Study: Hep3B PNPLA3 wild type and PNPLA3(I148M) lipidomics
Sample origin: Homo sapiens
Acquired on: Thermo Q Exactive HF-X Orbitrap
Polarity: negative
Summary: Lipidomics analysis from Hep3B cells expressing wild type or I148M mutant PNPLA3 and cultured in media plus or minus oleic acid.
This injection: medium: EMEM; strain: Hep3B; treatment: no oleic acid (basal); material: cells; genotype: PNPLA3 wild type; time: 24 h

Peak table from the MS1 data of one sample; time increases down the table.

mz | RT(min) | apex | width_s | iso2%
965.196 | 12.77 | 2.4e5 | 5 | 85
701.583 | 12.77 | 1.5e5 | 5 | -
1616.184 | 12.79 | 3.8e5 | 9 | 46
804.971 | 12.79 | 2.4e5 | 5 | -
584.526 | 12.80 | 3.9e5 | 8 | -
1233.782 | 12.80 | 1.8e5 | 4 | -
302.831 | 12.80 | 1.4e5 | 10 | -
1545.095 | 12.80 | 1.3e5 | 9 | -
244.985 | 12.80 | 1.3e5 | 14 | -
716.174 | 12.81 | 2.8e5 | 6 | -
722.146 | 12.81 | 2.0e5 | 8 | -
1450.084 | 12.81 | 1.7e5 | 4 | -
1434.053 | 12.83 | 3.6e5 | 7 | 47
716.891 | 12.83 | 2.0e5 | 6 | -
425.400 | 12.83 | 1.5e5 | 14 | -
1570.105 | 12.83 | 1.4e5 | 9 | -
852.501 | 12.83 | 1.1e5 | 6 | -
846.481 | 12.84 | 2.8e5 | 11 | -
888.577 | 12.84 | 2.0e5 | 6 | -
878.513 | 12.84 | 1.8e5 | 8 | -
742.172 | 12.84 | 1.7e5 | 3 | -
951.234 | 12.84 | 1.3e5 | 4 | -
816.576 | 12.86 | 2.5e5 | 15 | -
1544.086 | 12.86 | 2.0e5 | 10 | -
710.969 | 12.86 | 1.7e5 | 11 | -
952.237 | 12.86 | 1.7e5 | 6 | -
212.979 | 12.87 | 2.3e5 | 21 | -
800.547 | 12.87 | 1.6e5 | 7 | -
736.680 | 12.87 | 1.6e5 | 9 | -
1614.168 | 12.89 | 2.4e5 | 13 | -
1571.106 | 12.89 | 1.7e5 | 9 | -
302.827 | 12.89 | 1.1e5 | 4 | -
922.579 | 12.93 | 3.9e5 | 9 | -
872.499 | 12.93 | 2.5e5 | 9 | -
297.047 | 12.93 | 2.3e5 | 7 | -
1009.906 | 12.93 | 2.0e5 | 5 | -
1615.170 | 12.93 | 1.8e5 | 11 | -
856.529 | 12.93 | 1.4e5 | 10 | -
1075.884 | 12.93 | 1.4e5 | 3 | -
240.058 | 12.94 | 2.7e5 | 8 | -
